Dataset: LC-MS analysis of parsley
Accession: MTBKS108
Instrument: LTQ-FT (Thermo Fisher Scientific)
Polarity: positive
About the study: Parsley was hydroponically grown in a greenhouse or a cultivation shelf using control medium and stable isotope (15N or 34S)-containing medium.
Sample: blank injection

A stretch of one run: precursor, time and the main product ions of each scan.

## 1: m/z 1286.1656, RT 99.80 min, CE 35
1259.9391 999
1005.8369 606
1268.0574 559
1004.8569 491
1240.4408 425
829.5803 422
1243.9954 370
1250.8247 353
964.3378 342
666.6138 237
1162.6975 228
973.0417 216
1258.5774 210
1236.1670 190
867.2822 188
889.4613 159
891.1174 113

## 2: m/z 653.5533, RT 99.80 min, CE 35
635.5959 999
634.6950 309
383.3360 228
401.4720 173
599.5723 145
265.3145 117
443.4506 77
389.2513 63
439.3585 59
369.3597 51
431.5101 51
201.1114 50
453.3246 48
371.3153 46
425.2598 41
219.0487 39
406.3950 37
471.5381 34
373.3198 33
399.3444 33
636.6895 32
400.3894 31

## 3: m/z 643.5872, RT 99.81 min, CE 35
625.4179 999
596.7085 430
597.5118 300
624.5791 237
283.2639 175
626.4456 174
391.3578 166
374.4489 140
392.2067 98
614.9167 84
253.1629 83
527.1263 75
612.2273 75
311.2970 70
481.4557 63
431.8272 63
372.1207 59
389.9733 57
521.7502 57
414.4413 55
607.7210 54
567.8170 54

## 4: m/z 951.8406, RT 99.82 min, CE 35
936.9423 999
937.9543 425
936.3108 352
698.6290 348
653.6727 296
432.2595 129
702.5787 122
697.6818 106
431.1102 89
906.8824 75
684.5847 54
934.9258 50
683.4993 46
448.3407 40
701.5280 39
682.4718 37
703.7518 37
450.1100 33
448.9788 33

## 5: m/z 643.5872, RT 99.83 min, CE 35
626.7888 999
625.7990 529
627.6163 350
371.1428 232
523.3859 194
597.6894 180
458.9921 177
608.6050 143
389.4540 97
600.3819 94
598.4834 91
428.2618 80
538.8939 77
331.4019 77
585.4915 71
595.1050 71
391.4234 69
353.1775 69
558.2246 66
573.6102 62
395.4194 61
327.0747 60

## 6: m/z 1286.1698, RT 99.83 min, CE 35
873.6050 999
1233.9960 836
1239.3135 680
1170.8656 604
1267.4779 571
779.7344 489
907.7610 419
1180.6865 416
876.0562 391
1286.1562 328
602.0958 327
569.9553 317
1178.3990 261
543.6169 258
1237.1345 210
1159.6064 190
612.4523 190
1249.9982 182
997.8068 173
505.5469 130
1268.2377 121
1169.9901 111

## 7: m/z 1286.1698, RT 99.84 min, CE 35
1241.4307 999
1199.8024 867
1061.0085 799
1205.6885 796
880.7443 791
1233.3840 738
1208.0815 507
948.5099 451
1268.0522 438
801.4039 379
1224.3494 301
1171.2932 238
958.7738 220
1015.7798 139
995.5072 112
1220.6373 92
1180.8834 91
1270.2759 82

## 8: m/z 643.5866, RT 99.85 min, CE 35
625.4466 999
596.9589 625
624.6226 545
391.2679 332
626.4969 307
282.3439 273
283.2754 263
374.4059 174
539.4531 169
597.9429 165
335.2890 160
614.7707 129
439.4233 121
429.2949 109
331.3201 98
392.4211 98
441.2548 97
525.5778 96
273.1109 92
491.2009 87
607.9210 81
607.2762 80

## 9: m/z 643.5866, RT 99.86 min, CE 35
626.5427 999
627.2224 707
625.5623 521
523.3416 227
597.9990 225
373.2896 186
285.1968 136
587.6607 134
447.0495 132
410.4227 129
565.4586 128
603.0460 124
249.3047 113
392.3755 112
609.6453 106
600.0762 105
608.7186 97
459.2795 91
229.1542 88
601.0624 84
615.7734 82
521.7357 82

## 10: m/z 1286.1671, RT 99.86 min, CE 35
1189.0906 999
1268.3677 822
1249.1426 685
1231.9899 679
1240.3342 625
983.4174 493
1124.4785 413
1245.5889 388
1257.4612 280
982.6082 256
1267.5867 256
539.6400 239
360.8280 169
487.4998 166
1188.0303 155

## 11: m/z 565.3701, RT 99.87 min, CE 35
253.1570 999
547.5355 564
299.3055 171
548.5721 144
254.0957 134
546.4392 130
237.1682 88
295.0822 54
519.4672 40
529.5526 31

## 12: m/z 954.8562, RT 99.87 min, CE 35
937.9499 999
939.0186 437
937.2255 332
699.7074 243
654.7852 234
703.4475 222
653.8902 111
699.0580 103
908.0297 68
432.4000 57
684.4051 49
671.6555 42
641.6940 38
449.2756 36
698.2108 35
702.0834 35
683.1570 33

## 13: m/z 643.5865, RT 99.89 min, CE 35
627.4339 999
626.5162 791
625.5259 366
523.2098 288
608.6791 261
459.3718 234
598.5208 226
597.2964 213
315.2939 143
435.4437 142
515.4877 141
308.9572 123
195.0260 116
599.8744 111
430.3616 105
510.0555 103
383.1450 97
609.5140 96
355.3011 95
372.0872 86
444.0816 83
295.0273 82

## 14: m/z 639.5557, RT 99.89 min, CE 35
389.3168 999
621.6339 706
406.8721 673
594.6706 340
622.6172 304
390.2761 241
611.5852 226
371.4432 187
387.1952 181
612.5293 128
408.0745 124
369.3095 123
623.5024 91
204.9765 62
405.1132 60
430.1108 57
219.0931 51
249.1755 47
372.3841 44
388.2285 40
265.2876 38
283.3317 36

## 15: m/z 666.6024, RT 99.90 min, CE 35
650.6426 999
649.4404 496
311.2839 255
623.5105 252
389.4288 183
496.3535 172
651.4528 165
625.5854 160
622.2545 157
510.8824 143
434.5330 140
341.1191 115
399.6951 112
626.5319 107
640.6971 106
283.1787 104
611.2576 86
387.2003 85
406.4422 78
470.9265 71
613.6425 69
362.3199 67

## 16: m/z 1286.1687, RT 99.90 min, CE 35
1268.4646 999
1225.9556 728
1229.6438 637
885.6075 568
1153.8931 521
459.2873 501
1208.3630 468
1125.6476 455
1227.1462 406
689.0583 367
642.3257 361
681.7650 326
1215.0217 324
913.7828 305
1118.5176 303
440.8787 302
1119.4585 294
916.4611 252
785.5549 182
499.8221 167
1003.6533 161
1025.7200 99

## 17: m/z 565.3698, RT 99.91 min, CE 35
253.1012 999
547.5301 777
281.3186 682
282.3369 290
548.5787 166
254.2005 150
546.3687 134
295.1907 58
237.0993 55
529.3832 54

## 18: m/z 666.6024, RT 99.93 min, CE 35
650.4915 999
651.3995 464
311.3348 426
623.5156 365
649.4288 338
338.3643 282
625.4644 204
417.3688 181
389.3246 173
406.8876 170
636.5292 148
357.3811 145
622.4985 136
632.1321 130
587.4839 125
450.3829 124
283.2928 110
626.5268 110
584.2415 91
478.5302 85
644.3069 81
509.3472 80

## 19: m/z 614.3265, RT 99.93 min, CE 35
597.4647 999
596.6854 733
595.5460 511
415.3107 224
567.7186 199
568.7723 152
309.1714 74
350.8749 71
353.3671 69
553.3893 67
579.0928 64
317.2172 61
383.3806 61
340.8676 61
551.0829 57
223.0821 54
529.5720 53
371.2966 52
547.1288 51
586.9633 51
275.0438 50
264.8124 50

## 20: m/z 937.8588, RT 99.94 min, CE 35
417.2228 999
685.5203 352
434.4048 281
875.7615 281
920.0020 259
891.2403 237
435.1718 226
443.4861 200
918.9249 177
893.7280 169
433.1066 156
431.2548 143
817.4156 138
816.7306 134
721.2125 128
641.0079 123
409.0781 123
531.0066 121
856.8802 121
610.6644 113
727.9854 113
514.3638 107

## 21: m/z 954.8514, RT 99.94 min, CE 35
937.9077 999
939.0067 221
699.6823 165
654.8471 153
698.5207 103
936.8967 85
703.6489 81
433.2205 74
908.1542 63
432.0663 60
702.4917 60
431.1189 47
700.7586 45
448.8904 45
671.7726 43
653.8920 41
643.8425 34
894.9648 32

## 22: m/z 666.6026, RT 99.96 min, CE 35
649.6200 999
625.4431 450
389.3466 335
406.8015 277
648.9893 205
499.0358 172
650.4277 170
311.2345 170
336.7663 141
417.5125 141
621.9572 137
457.3238 136
435.0145 133
635.4219 117
509.6714 111
642.7187 109
554.5491 103
414.8992 96
497.8214 92
341.0532 91
451.2479 81
631.6404 80

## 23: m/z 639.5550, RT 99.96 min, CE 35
389.3439 999
406.8856 710
621.5681 680
282.3104 484
594.7826 464
622.5588 450
611.5933 305
390.2907 240
407.9468 182
371.3825 159
388.7421 156
387.1771 129
369.1725 106
612.6151 81
623.4220 47
391.2083 39
370.2846 37
443.2462 36
372.3268 34
253.0703 33
203.0551 33

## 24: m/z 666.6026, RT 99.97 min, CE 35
650.9615 999
649.8814 708
311.3398 601
623.5946 512
283.2533 420
415.1361 189
457.8525 167
343.2549 165
389.1265 159
408.1545 150
600.9041 143
625.4911 129
642.9567 129
417.3583 129
651.9200 122
608.6232 115
633.6725 113
390.4688 113
639.7752 112
480.8821 101
581.6354 96
633.0620 89

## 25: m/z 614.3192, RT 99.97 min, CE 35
597.4722 999
595.5089 887
596.6107 836
415.2651 395
567.6025 349
577.4050 161
570.4759 136
578.4437 135
300.0356 122
385.3295 103
308.9294 101
416.1989 101
475.2466 81
546.4785 81
553.3469 78
509.0791 78
584.7702 77
411.2079 76
511.2943 74
568.7242 72
525.4648 69
335.3744 69

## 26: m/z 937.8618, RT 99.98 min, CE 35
417.2286 999
919.6701 407
919.0222 308
521.1298 253
889.1520 196
921.9822 181
920.6409 177
431.1610 174
685.6680 165
654.6802 146
435.2080 139
275.2766 123
652.9800 121
568.2962 116
477.2448 111
837.3475 109
894.3907 99
891.9160 97
724.5002 96
876.6570 91
485.1312 83
711.6651 79

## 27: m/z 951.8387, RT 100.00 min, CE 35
935.9888 999
697.5117 223
431.0868 136
701.4739 130
934.9444 83
683.3758 41
449.2316 36
933.5842 30

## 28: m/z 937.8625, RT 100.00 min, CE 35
417.1791 999
789.9351 295
432.9660 237
626.0999 189
431.0734 177
643.5674 156
877.2890 148
921.6990 138
920.0842 136
655.8903 135
685.3937 130
449.1619 128
891.9550 127
894.0905 124
909.4976 119
485.3104 114
791.5704 106
635.1901 92
435.1236 89
911.1185 89
605.9958 87
918.7217 84

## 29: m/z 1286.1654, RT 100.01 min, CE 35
1255.3054 999
1017.2688 678
436.2955 573
1269.0413 459
649.2406 363
607.5698 353
1270.0176 326
976.0321 305
979.8557 294
966.1724 274
1243.3135 233
1205.9993 212
1006.0278 210
913.4839 202
1197.8185 172
507.5852 170
1109.9792 150
1249.6272 131

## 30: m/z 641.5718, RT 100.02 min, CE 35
282.2984 999
594.7138 845
622.5762 504
390.3890 498
623.5730 343
595.7535 282
389.2980 280
408.0530 216
407.3593 193
612.5792 163
391.3344 125
408.8704 93
371.4254 72
247.1884 67
372.4199 48
613.6636 47
373.3006 44
387.3289 39
388.2509 39
605.8828 37
249.3115 32
253.1006 31

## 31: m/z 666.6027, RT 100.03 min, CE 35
648.6679 999
620.1633 183
649.7330 138
647.6870 118
624.9161 111
311.3159 100
555.4047 91
630.7620 79
595.3531 75
631.5486 65
477.4808 61
318.2955 59
608.0766 58
313.1615 58
531.5371 55
634.5478 53
524.6399 50
550.5850 50
508.8370 48
606.4744 47
503.4824 45
621.4124 44

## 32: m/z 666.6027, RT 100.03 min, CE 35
649.7059 999
649.0867 660
389.4732 195
621.4415 143
625.5057 140
415.2410 140
650.8205 128
457.5384 123
417.4629 122
630.8831 115
495.5006 102
386.8854 101
631.7296 100
622.0463 99
623.0812 87
530.1151 84
555.4686 80
373.0947 79
465.3833 76
609.4336 76
378.9231 72
431.2313 67

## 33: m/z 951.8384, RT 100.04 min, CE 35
935.9595 999
935.2383 305
697.6922 271
431.2411 121
701.5984 112
933.7691 69
447.1987 50
449.3415 32
683.0524 31

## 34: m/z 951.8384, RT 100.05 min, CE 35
935.9122 999
697.6040 407
936.8785 347
701.4234 246
935.2768 195
431.1606 148
683.3760 111
698.7152 91
447.1029 55
433.3143 45
653.5999 43
449.1711 32

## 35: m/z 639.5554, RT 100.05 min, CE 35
282.3041 999
594.7233 850
622.5689 493
390.3901 293
407.9327 268
623.5906 245
389.3706 245
595.7021 231
612.6161 169
283.2572 146
407.0352 146
391.4155 87
265.2808 79
388.3539 66
372.2820 60
409.0677 51
387.0543 48
406.3446 44
371.2523 40

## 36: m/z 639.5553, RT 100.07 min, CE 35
389.2842 999
621.6092 985
407.1071 530
620.8193 300
406.3617 253
611.5430 239
371.3656 228
387.2192 169
369.2850 105
249.2645 74
312.9220 69
253.1957 62
430.1004 58
205.0799 50
404.8611 49
191.1022 45
622.6019 44
593.4817 36
331.2217 31

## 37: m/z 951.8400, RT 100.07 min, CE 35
935.8732 999
697.6500 256
431.1849 106
701.5201 81
934.9980 79
933.6993 59
932.7861 55
449.3683 33

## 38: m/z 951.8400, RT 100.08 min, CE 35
935.8900 999
936.9653 296
697.6083 288
701.6387 155
431.1904 130
935.2359 101
698.5883 72
933.8655 43
433.1970 38
449.0475 38
681.5757 35
702.7343 33

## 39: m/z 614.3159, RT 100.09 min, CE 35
597.4562 999
596.5145 700
595.5595 500
415.2627 470
567.6671 316
568.5439 137
265.2529 110
271.0387 102
315.1180 101
553.3929 100
577.7917 82
555.0110 80
221.0788 79
582.2050 78
578.9365 78
284.3016 73
509.5949 71
581.1599 53
286.8881 52
309.8068 50
282.2293 47
510.5314 44

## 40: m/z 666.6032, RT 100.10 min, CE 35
648.6238 999
647.7304 311
649.7741 190
311.3687 153
607.2715 144
440.3237 90
629.4319 88
540.0096 80
632.2299 79
335.4049 71
610.5168 68
621.1933 66
315.7314 62
630.5194 56
534.7045 54
625.1384 50
456.6920 45
641.6396 43
354.2697 42
634.5779 39
592.1987 39
350.2061 38

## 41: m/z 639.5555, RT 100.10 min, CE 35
621.5688 999
389.2976 805
406.9468 577
620.8925 322
611.5397 206
387.2139 155
371.3758 144
369.2224 83
313.0452 82
622.4575 68
253.2054 66
204.9607 52
370.7290 49
190.9915 47
593.4244 38
249.2153 36
219.0495 35
430.0472 32

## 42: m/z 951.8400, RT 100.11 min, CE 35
935.8806 999
697.6661 243
936.8948 168
701.5867 129
431.2231 127
683.3966 62
698.6431 46
433.2948 37
933.6142 32

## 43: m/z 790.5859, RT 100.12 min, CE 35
591.3849 999
772.5791 349
509.4826 298
771.6413 258
773.3668 252
309.1021 166
733.7532 143
745.0939 117
503.4495 112
657.7877 105
729.4741 100
353.1552 99
743.7404 94
730.6939 83
746.2571 74
223.1275 67
643.4988 67
731.8049 66
507.4470 57
396.9898 57
355.0326 57
727.4459 56

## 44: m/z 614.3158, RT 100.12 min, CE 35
597.4352 999
596.5390 955
595.4365 661
567.6142 423
415.3439 312
568.9174 181
583.5826 133
307.3411 133
509.7186 98
582.2767 81
552.8215 79
577.4669 69
265.2203 67
581.4599 63
446.6614 62
553.5671 61
485.3143 60
282.2908 57
570.8930 54
323.1105 52
220.9255 49
308.3759 48

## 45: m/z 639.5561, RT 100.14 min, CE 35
621.4653 999
389.3760 643
406.9721 431
371.1888 184
611.5026 162
620.6207 159
622.5307 121
387.3684 78
388.7500 77
369.2411 70
313.3430 63
253.0956 53
553.4354 40
430.1452 39
593.4415 32

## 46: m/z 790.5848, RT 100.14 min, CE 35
591.3411 999
772.3468 681
773.3207 472
509.5781 255
353.1402 129
729.9083 125
745.4000 110
733.9333 109
397.1792 106
771.3864 95
327.3604 92
503.5791 82
743.9581 81
535.5630 81
685.0906 79
732.9130 72
717.0486 71
655.4661 70
728.7328 70
552.5519 65
265.1903 65
701.8353 61

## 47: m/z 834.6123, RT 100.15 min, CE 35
635.3909 999
817.3091 424
553.5624 204
816.0844 184
745.6923 177
788.3876 122
638.6479 112
774.4406 107
551.4646 100
818.3243 88
602.2414 87
265.2076 87
477.3613 87
521.6064 85
792.9037 82
463.2628 82
397.0806 81
803.5213 80
773.5905 79
793.9951 77
566.4670 70
509.5204 69

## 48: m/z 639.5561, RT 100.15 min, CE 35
622.6254 999
594.7118 986
282.2726 952
623.5226 659
390.2753 617
389.2933 425
407.9555 330
406.9820 304
612.5406 229
595.5268 195
372.3946 185
387.3448 167
388.3805 132
613.6605 131
371.4363 121
391.3577 115
370.3049 86
265.2792 80
247.2020 61
310.3015 56
624.4749 54
331.2023 54

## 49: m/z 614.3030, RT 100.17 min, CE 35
595.6442 999
596.5032 856
568.6322 753
567.7695 581
509.5931 254
553.6959 250
578.7224 232
283.3214 158
597.4026 153
577.5252 150
331.2407 144
284.2957 130
351.2736 115
582.7473 113
345.9917 107
361.3972 104
273.1945 100
587.3692 96
569.4911 83
464.1495 79
411.2501 78
221.0211 76

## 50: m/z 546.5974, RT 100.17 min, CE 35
296.3580 999
528.4847 52
529.5262 34

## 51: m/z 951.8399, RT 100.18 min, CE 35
936.8008 999
698.7411 195
697.5920 97
937.9180 93
702.4918 89
653.7105 49
431.3426 48
934.6672 47
432.1670 43
684.3341 33

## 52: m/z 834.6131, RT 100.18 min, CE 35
635.4402 999
816.7520 690
788.8498 645
815.6591 333
817.5510 290
553.5948 277
577.6075 255
551.3974 231
774.1479 219
564.5211 214
504.8165 202
309.2633 182
503.3033 173
603.8520 147
798.4466 138
790.8215 137
659.7269 134
581.5279 134
763.5807 132
772.7538 127
508.2502 126
498.4965 125

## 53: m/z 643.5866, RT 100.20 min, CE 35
625.2548 999
312.3588 277
433.1112 174
597.5274 144
596.7852 135
286.9895 104
624.3423 103
283.2015 99
389.4573 87
610.9971 84
331.2985 82
614.6540 66
392.3978 64
415.4005 62
581.5782 60
585.6876 55
273.1526 52
585.0303 49
323.0346 44
509.3494 44
598.5882 43
626.5395 41

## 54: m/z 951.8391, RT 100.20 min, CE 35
936.8746 999
698.6666 206
938.0041 109
697.6459 101
431.2552 88
702.4296 83
653.7806 51
671.4818 46
701.4664 45
935.3190 42
683.9400 42
432.1602 36

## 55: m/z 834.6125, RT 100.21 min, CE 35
635.4474 999
816.0247 332
793.7741 319
816.8897 261
817.6837 225
309.1466 222
264.9501 160
557.2964 135
789.7092 134
310.9836 127
788.0416 123
551.4962 110
745.5370 104
553.3654 102
689.6996 100
465.5061 97
591.3002 94
355.0088 91
788.7570 86
601.4111 85
580.9446 83
773.7726 83

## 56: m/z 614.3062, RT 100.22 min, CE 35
596.4221 999
567.7491 788
595.4547 558
597.3941 444
568.8483 399
307.3600 163
415.3426 122
553.4549 118
509.6133 115
578.9013 96
582.4156 87
271.1443 82
371.0417 80
194.0234 74
585.6691 74
551.6957 72
571.6532 70
227.0611 68
467.3109 66
586.5352 62
555.3847 59
521.1745 57

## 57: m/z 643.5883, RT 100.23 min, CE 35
625.2126 999
312.3589 356
597.5302 222
596.7557 160
389.3939 134
331.3033 105
286.9055 96
626.4439 93
611.1425 76
585.5403 76
583.4141 75
433.2198 67
415.4322 65
281.0956 59
336.4097 54
221.1852 53
586.6103 52
391.3916 51
264.9846 49
432.4751 48
409.7842 46
323.1673 46

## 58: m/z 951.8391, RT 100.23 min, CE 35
936.8452 999
698.7606 175
702.3193 77
697.7468 77
431.1072 76
937.9124 71
432.1655 69
653.6688 43
671.9086 37
447.1851 34
893.7101 34

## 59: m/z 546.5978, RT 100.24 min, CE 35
296.3670 999
294.3595 63
529.4893 61
528.6986 48

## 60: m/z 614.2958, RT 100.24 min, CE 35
596.4464 999
595.4490 748
567.6525 546
568.5201 449
597.5432 335
307.2526 240
578.0933 166
415.0987 145
283.3053 127
582.2527 111
331.3557 105
403.9650 88
509.4581 84
409.4763 79
520.3289 72
525.5334 68
569.5804 67
566.8810 65
555.3886 65
600.2438 63
532.4709 63
497.2886 63

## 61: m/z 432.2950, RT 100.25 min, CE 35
414.4187 999
413.4366 948
387.1848 258
396.7932 230
312.3565 216
415.3722 209
369.2988 204
178.9389 193
181.1129 148
395.7160 140
389.4350 137
368.2014 133
383.2077 126
355.4142 125
344.2649 123
371.3164 118
388.2958 108
390.2076 100
386.1954 98
211.1321 97
134.9940 91
263.2737 88

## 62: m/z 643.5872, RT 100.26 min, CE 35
625.4090 999
596.9609 377
624.5998 309
312.3515 258
433.0812 204
597.7361 166
626.4609 144
415.3108 122
389.4059 98
309.3852 98
315.0808 69
611.2335 64
598.4633 63
331.2938 59
509.3632 59
584.0640 57
614.7014 55
286.8997 54
392.3156 52
408.1923 51
567.6075 49
409.9603 44

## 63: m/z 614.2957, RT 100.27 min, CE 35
595.4994 999
596.3688 859
567.7477 690
568.5118 335
597.3483 333
567.1260 286
509.6151 243
307.2558 231
283.1942 195
553.5701 162
550.1273 114
569.6816 113
578.3464 111
335.3898 106
582.3895 99
403.3138 93
577.5492 93
541.7363 85
371.3193 84
555.3492 82
374.9901 71
363.2730 70
